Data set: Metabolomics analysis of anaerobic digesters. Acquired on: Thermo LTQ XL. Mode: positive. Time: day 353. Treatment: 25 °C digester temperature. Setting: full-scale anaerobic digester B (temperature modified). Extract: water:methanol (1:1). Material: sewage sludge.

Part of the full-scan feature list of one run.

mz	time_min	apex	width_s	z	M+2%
96.921	9.68	1.0e4	14	-	-
203.138	9.69	7.2e4	11	-	-
180.978	9.69	4.5e4	68	-	-
207.159	9.69	1.4e4	12	-	-
220.075	9.69	1.1e4	14	-	-
74.096	9.71	1.3e5	43	-	-
105.042	9.71	1.9e4	18	-	-
274.176	9.71	1.3e4	16	-	-
324.059	9.71	1.1e4	10	-	-
406.202	9.71	1.0e4	4	-	-
60.044	9.72	3.6e5	6	-	-
523.301	9.72	2.4e4	53	-	-
164.104	9.74	1.0e4	11	-	-
419.276	9.75	1.2e4	25	-	-
199.180	9.75	1.0e4	21	-	-
165.109	9.77	1.1e5	5	-	-
104.992	9.77	3.7e4	22	-	-
334.053	9.77	3.0e4	17	-	-
104.106	9.77	1.3e4	42	-	-
324.076	9.77	9.1e3	13	-	-
189.123	9.78	2.6e4	14	-	-
507.328	9.78	1.2e4	37	-	-
327.070	9.78	1.0e4	8	-	-
398.002	9.78	9.4e3	15	-	-
81.044	9.78	8.2e3	21	-	-
214.083	9.78	8.0e3	30	-	-
60.044	9.80	3.8e5	8	-	-
332.057	9.80	3.5e5	15	-	-
218.033	9.80	4.2e4	49	-	-
349.084	9.80	4.1e4	14	-	-
268.097	9.80	3.7e4	4	-	-
222.004	9.80	1.8e4	54	-	-
146.099	9.80	1.3e4	6	-	-
304.186	9.80	1.2e4	13	-	-
286.126	9.80	1.1e4	11	-	-
480.279	9.80	9.2e3	15	-	-
306.264	9.80	9.1e3	6	-	-
362.268	9.80	8.7e3	12	-	-
305.047	9.81	1.3e5	18	1	8
370.013	9.81	3.9e4	16	-	-
316.063	9.81	3.3e4	13	-	-
260.160	9.81	1.9e4	13	-	-
266.156	9.81	1.6e4	29	-	-
593.201	9.81	1.3e4	26	-	-
286.099	9.81	1.2e4	36	-	-
346.051	9.81	9.6e3	15	-	-
322.073	9.83	6.5e4	18	-	-
354.039	9.83	1.8e4	16	-	-
567.328	9.83	1.8e4	13	-	-
222.152	9.83	1.1e4	22	-	-
326.067	9.84	4.9e4	25	-	-
286.120	9.84	3.9e4	15	-	-
343.002	9.84	2.6e4	15	-	-
158.985	9.84	9.4e3	18	-	-
286.254	9.84	9.1e3	21	-	-
493.649	9.84	8.7e3	11	-	-
308.095	9.86	2.8e5	34	-	-
201.026	9.86	3.2e4	21	-	-
333.061	9.86	2.3e4	15	-	-
279.158	9.86	1.5e4	22	-	-
218.943	9.86	1.1e4	52	-	-
122.964	9.86	9.2e3	11	-	-
262.025	9.86	8.1e3	6	-	-
240.999	9.87	2.0e4	47	-	-
463.302	9.87	1.7e4	11	-	-
204.015	9.87	1.3e4	59	-	-
164.099	9.87	9.6e3	12	-	-
288.117	9.89	2.8e4	13	-	-
212.086	9.89	2.3e4	19	-	-
327.029	9.89	1.2e4	4	-	-
60.044	9.90	3.9e5	7	-	-
325.073	9.90	6.1e4	14	-	-
224.070	9.90	5.5e4	14	-	-
104.992	9.90	3.3e4	10	-	-
112.896	9.90	1.7e4	4	-	-
299.036	9.90	1.6e4	14	-	-
164.119	9.90	9.5e3	12	-	-
247.057	9.92	2.7e4	7	-	-
310.091	9.92	1.4e4	37	-	-
286.100	9.92	1.4e4	30	-	-
620.399	9.92	1.2e4	7	-	-
77.071	9.92	1.2e4	18	-	-
96.921	9.92	1.0e4	8	-	-
176.139	9.93	3.4e5	9	1	-
326.068	9.93	3.0e4	4	-	-
156.042	9.93	1.6e4	6	-	-
197.059	9.95	3.6e4	8	-	-
309.099	9.95	2.3e4	11	-	-
609.175	9.95	1.7e4	16	-	-
207.159	9.95	1.0e4	10	-	-
165.109	9.96	2.5e5	10	-	-
263.178	9.96	6.8e4	4	-	-
286.122	9.96	3.4e4	18	-	-
656.470	9.96	1.2e4	7	-	-
246.144	9.96	1.1e4	20	-	-
286.129	9.96	9.2e3	4	-	-
165.113	9.98	3.6e5	5	-	-
449.216	9.98	6.1e4	4	-	-
281.189	9.98	5.5e4	4	-	-
146.099	9.98	1.8e4	12	-	-
286.128	9.98	1.7e4	18	-	-
343.019	9.99	2.3e4	11	-	-
144.101	9.99	2.0e4	5	-	-
287.116	10.00	2.8e5	51	-	-
165.107	10.00	1.1e4	5	-	-
222.112	10.00	1.1e4	8	-	-
303.041	10.02	3.8e4	12	-	-
361.120	10.02	1.8e4	24	-	-
303.143	10.03	3.4e4	11	-	-
303.094	10.03	2.9e4	19	-	-
270.092	10.03	9.0e3	7	-	-
414.321	10.05	2.5e4	7	-	-
146.094	10.05	1.5e4	16	-	-
304.295	10.05	1.1e4	9	-	-
605.127	10.06	3.6e5	9	1	16
268.097	10.06	4.1e4	14	-	-
307.059	10.06	3.3e4	14	-	-
630.668	10.06	2.9e4	5	-	-
66.150	10.06	1.1e4	105	-	-
82.095	10.06	9.6e3	5	-	-
146.093	10.08	2.4e4	9	-	-
324.086	10.08	1.6e4	13	-	-
151.096	10.08	1.0e4	17	-	-
303.051	10.09	8.0e4	8	-	-
303.088	10.09	3.2e4	19	-	-
320.112	10.09	3.1e4	18	-	-
320.078	10.09	3.0e4	11	-	-
305.076	10.11	2.6e4	10	-	-
613.640	10.11	2.5e4	8	-	-
362.104	10.11	2.3e4	10	-	-
303.026	10.11	1.9e4	11	-	-
303.022	10.11	1.5e4	12	-	-
320.176	10.11	1.5e4	6	-	-
303.112	10.11	1.4e4	7	-	-
79.840	10.11	1.1e4	6	-	-
303.085	10.12	7.1e4	8	-	-
321.090	10.12	3.4e4	17	-	-
502.372	10.12	2.4e4	24	-	-
303.102	10.12	2.3e4	8	-	-
303.032	10.12	2.2e4	12	-	-
631.666	10.12	1.7e4	7	-	-
303.103	10.14	2.5e4	7	-	-
303.077	10.15	1.4e5	9	-	-
320.086	10.15	8.0e4	12	-	-
195.051	10.15	8.5e3	9	-	-
378.321	10.17	1.0e4	12	-	-
286.105	10.18	3.2e4	26	-	-
189.123	10.18	2.4e4	19	-	-
286.097	10.18	1.5e4	21	-	-
401.035	10.18	1.4e4	30	-	-
60.044	10.20	3.0e5	7	-	-
268.103	10.20	8.1e4	29	-	-
88.075	10.21	1.0e5	26	-	-
242.087	10.21	1.6e4	23	-	-
144.101	10.21	1.4e4	5	-	-
303.060	10.23	1.9e5	8	-	-
288.110	10.23	1.9e5	64	1	-
164.106	10.23	9.0e4	4	-	-
286.120	10.23	6.5e4	15	-	-
286.107	10.23	6.2e4	8	-	-
303.052	10.23	5.6e4	9	-	-
370.295	10.23	3.0e4	13	-	-
286.127	10.23	1.8e4	19	-	-
269.101	10.23	1.7e4	29	-	-
164.100	10.23	1.4e4	4	-	-
260.161	10.23	1.2e4	8	-	-
260.044	10.23	1.1e4	4	-	-
285.973	10.23	1.1e4	19	-	-
165.109	10.24	2.2e5	8	-	-
286.128	10.24	1.8e4	18	-	-
546.399	10.24	1.6e4	22	-	-
124.094	10.24	1.2e4	19	-	-
222.112	10.24	1.2e4	13	-	-
195.122	10.24	9.5e3	5	-	-
414.321	10.26	2.9e4	13	-	-
382.041	10.26	2.1e4	15	-	-
305.056	10.26	1.8e4	12	-	-
303.061	10.27	1.0e5	6	-	-
277.052	10.27	4.2e4	17	-	-
320.087	10.27	3.3e4	7	-	-
342.027	10.27	3.2e4	19	-	-
643.084	10.27	2.4e4	24	-	-
289.113	10.27	2.0e4	12	-	-
59.061	10.27	1.9e4	14	-	-
458.346	10.28	3.1e4	23	-	-
364.091	10.31	1.8e4	44	-	-
60.044	10.33	3.7e5	5	-	-
570.162	10.33	4.2e4	23	-	-
150.094	10.33	1.7e4	43	-	-
286.132	10.33	1.3e4	18	-	-
306.263	10.33	1.2e4	12	-	-
164.094	10.33	9.6e3	9	-	-
341.023	10.34	3.5e5	31	-	-
246.206	10.34	3.2e4	16	-	-
479.276	10.34	2.2e4	7	-	-
571.221	10.34	1.2e4	9	-	-
214.083	10.34	7.8e3	9	-	-
165.109	10.36	2.6e5	5	-	-
325.072	10.36	4.8e4	17	-	-
281.189	10.36	3.6e4	9	-	-
170.128	10.36	2.6e4	18	-	-
286.099	10.36	2.4e4	10	-	-
212.086	10.36	2.1e4	13	-	-
320.103	10.36	1.6e4	5	-	-
553.209	10.36	1.3e4	12	-	-
266.157	10.36	1.2e4	7	-	-
177.142	10.36	1.2e4	8	-	-
77.004	10.36	7.9e3	6	-	-
326.067	10.37	4.6e4	17	-	-
268.097	10.37	3.7e4	15	-	-
178.125	10.37	3.2e4	12	-	-
226.122	10.37	2.4e4	11	-	-
330.151	10.37	2.2e4	19	-	-
119.089	10.37	1.8e4	16	-	-
199.039	10.37	1.8e4	15	-	-
116.070	10.37	1.5e4	12	-	-
146.099	10.37	1.3e4	17	-	-
435.251	10.37	1.0e4	11	-	-
331.172	10.37	1.0e4	4	-	-
302.305	10.37	9.7e3	6	-	-
269.106	10.37	9.3e3	19	-	-
123.091	10.39	1.4e5	15	-	-
449.216	10.39	9.5e4	9	-	-
181.028	10.39	6.5e4	11	-	-
263.178	10.39	6.0e4	9	-	-
192.141	10.39	5.6e4	19	-	-
523.302	10.39	2.3e4	8	-	-
158.012	10.39	1.4e4	16	-	-
114.091	10.39	1.3e4	35	-	-
222.151	10.39	9.9e3	13	-	-
60.044	10.40	3.8e5	8	-	-
140.001	10.40	8.7e4	15	-	-
164.113	10.40	8.3e4	9	1	22
101.071	10.40	6.2e4	14	-	-
286.122	10.40	4.3e4	8	-	-
164.116	10.40	2.5e4	15	-	-
201.026	10.40	2.3e4	15	-	-
196.952	10.40	2.2e4	8	-	-
378.979	10.40	2.1e4	8	-	-
320.086	10.40	1.6e4	4	-	-
260.044	10.40	1.2e4	13	-	-
567.328	10.40	1.1e4	7	-	-
144.102	10.40	1.0e4	8	-	-
158.996	10.42	4.1e4	10	-	-
176.139	10.43	2.2e5	9	-	-
609.175	10.43	3.2e4	7	-	-
218.033	10.43	2.4e4	23	-	-
104.992	10.45	2.3e5	3	-	-
181.028	10.45	6.3e4	5	-	-
219.017	10.45	4.2e4	16	-	-
326.068	10.45	4.1e4	9	-	-
81.988	10.45	3.2e4	9	-	-
136.940	10.46	5.5e4	11	-	-
363.005	10.46	4.5e4	5	-	-
458.636	10.46	1.7e4	5	-	-
278.955	10.46	1.5e4	9	-	-
96.921	10.46	1.4e4	6	-	-
186.995	10.48	3.4e5	4	-	-
297.159	10.48	4.2e4	4	-	-
450.650	10.48	2.7e4	9	-	-
222.005	10.48	2.4e4	17	-	-
277.062	10.49	2.9e5	4	-	-
180.978	10.49	7.7e4	11	-	-
546.194	10.49	2.6e4	5	-	-
122.964	10.49	1.9e4	13	-	-
104.107	10.49	1.7e4	16	-	-
324.076	10.49	1.3e4	7	-	-
125.070	10.49	1.2e4	10	-	-
140.068	10.51	2.2e5	6	-	-
593.201	10.51	1.1e5	5	1	14
568.175	10.51	7.1e4	5	-	-
325.073	10.51	5.4e4	7	-	-
156.042	10.51	2.6e4	5	-	-
204.141	10.51	1.6e4	26	-	-
180.987	10.51	1.4e4	9	-	-
347.032	10.52	1.5e5	10	1	-
299.044	10.52	1.1e5	9	-	-
419.276	10.52	4.2e4	6	-	-
541.165	10.52	2.4e4	5	-	-
585.130	10.52	2.2e4	5	-	-
369.014	10.54	6.9e4	8	-	-
477.205	10.54	5.5e4	7	-	-
341.028	10.54	2.5e4	12	-	-
563.148	10.54	2.2e4	7	-	-
551.355	10.55	1.9e4	10	-	-
543.150	10.56	4.4e4	10	-	-
240.103	10.56	3.3e4	13	-	-
239.094	10.56	3.1e4	6	-	-
239.118	10.56	2.4e4	6	-	-
447.076	10.58	2.9e5	15	1	-
80.948	10.58	9.3e4	10	-	-
239.112	10.58	7.5e4	10	-	-
499.186	10.58	6.5e4	9	-	-
521.168	10.58	5.3e4	7	-	-
239.114	10.58	3.6e4	9	-	-
239.097	10.58	3.0e4	10	-	-
625.154	10.58	2.6e4	8	-	-
381.047	10.58	2.4e4	11	-	-
106.971	10.58	2.2e4	13	-	-
391.102	10.58	2.2e4	4	-	-
529.078	10.59	1.1e5	14	-	-
239.101	10.59	8.3e4	5	-	-
239.100	10.59	7.2e4	9	-	-
611.082	10.59	6.9e4	13	-	-
186.983	10.59	2.7e4	8	-	-
463.050	10.59	1.8e4	7	-	-
239.123	10.59	1.6e4	5	-	-
261.092	10.61	5.0e4	17	-	-
310.099	10.61	2.4e4	8	-	-
517.011	10.61	1.1e4	5	-	-
93.809	10.61	1.1e4	4	-	-
105.007	10.62	4.6e4	3	-	-
693.085	10.62	4.2e4	12	-	-
330.059	10.62	2.2e4	16	-	-
707.156	10.62	1.8e4	5	-	-
104.984	10.64	5.6e4	24	-	-
64.023	10.64	2.9e4	7	-	-
104.974	10.64	1.9e4	19	-	-
286.970	10.64	1.4e4	10	-	-
262.085	10.65	2.2e4	4	-	-
530.082	10.67	2.8e4	8	-	-
164.029	10.67	2.2e4	10	-	-
186.991	10.68	1.7e5	9	-	-
451.016	10.70	2.5e4	25	-	-
254.983	10.70	2.4e4	7	-	-
283.050	10.70	2.1e4	18	-	-
186.998	10.71	3.4e5	3	-	-
460.119	10.71	2.6e4	15	-	-
311.096	10.71	1.8e4	6	-	-
680.013	10.71	1.3e4	10	-	-
165.110	10.71	1.1e4	5	-	-
597.010	10.72	2.3e5	25	1	-
186.991	10.72	1.6e5	13	-	-
269.004	10.72	1.3e5	22	-	-
331.081	10.72	5.7e4	41	-	-
325.073	10.72	5.2e4	17	-	-
186.984	10.72	5.2e4	17	-	-
268.979	10.72	4.6e4	11	-	-
269.011	10.72	3.9e4	16	-	-
268.976	10.72	3.4e4	14	-	-
187.002	10.74	7.9e4	23	-	-
268.986	10.74	4.7e4	12	-	-
269.012	10.74	4.3e4	25	-	-
187.032	10.74	4.3e4	20	-	-
346.051	10.74	3.4e4	10	-	-
61.310	10.74	2.4e4	40	-	-
568.175	10.74	2.4e4	5	-	-
268.935	10.74	2.3e4	19	-	-
268.982	10.75	4.1e4	18	-	-
186.921	10.75	4.0e4	35	-	-
186.979	10.75	2.9e4	41	-	-
490.963	10.75	2.9e4	36	-	-
187.010	10.75	2.7e4	16	-	-
93.809	10.75	2.0e4	42	-	-
173.787	10.75	1.7e4	11	-	-
679.015	10.77	1.4e5	16	-	-
268.992	10.77	1.0e5	26	-	-
269.005	10.77	9.1e4	27	-	-
186.987	10.77	7.0e4	17	-	-
761.018	10.77	5.7e4	7	-	-
269.008	10.77	5.2e4	21	-	-
268.984	10.77	4.7e4	7	-	-
326.957	10.77	4.2e4	23	-	-
187.069	10.77	4.1e4	36	-	-
332.074	10.77	3.9e4	18	-	-
530.982	10.77	2.2e4	16	-	-
590.159	10.77	1.4e4	9	-	-
65.012	10.78	2.9e4	33	-	-
66.150	10.78	2.3e4	52	-	-
166.016	10.80	6.3e4	5	-	-
226.988	10.80	5.9e4	18	-	-
106.971	10.80	1.8e4	13	-	-
590.992	10.80	1.6e4	10	-	-
194.713	10.80	1.6e4	53	-	-
146.018	10.81	3.6e5	43	-	-
162.951	10.81	6.1e4	26	-	-
106.996	10.81	5.3e4	25	-	-
350.994	10.81	3.0e4	20	-	-
419.276	10.81	3.0e4	15	-	-
680.018	10.81	1.9e4	10	-	-
128.953	10.83	3.7e4	8	-	-
448.978	10.84	4.3e4	18	-	-
374.963	10.84	3.3e4	45	-	-
164.947	10.84	2.6e4	32	-	-
64.023	10.84	2.6e4	14	-	-
82.026	10.85	1.3e5	28	-	-
292.959	10.85	5.2e4	15	-	-
246.951	10.85	3.8e4	50	-	-
82.945	10.85	3.4e4	26	-	-
186.981	10.85	2.9e4	5	-	-
123.091	10.85	1.4e4	10	-	-
371.079	10.87	2.0e4	14	-	-
311.094	10.88	1.4e4	7	-	-
186.999	10.90	1.7e5	20	-	-
186.987	10.90	7.0e4	13	-	-
187.003	10.90	5.9e4	19	-	-
326.065	10.91	3.3e4	12	-	-
492.933	10.91	3.0e4	14	-	-
428.054	10.91	1.9e4	10	-	-
410.930	10.93	4.1e4	17	-	-
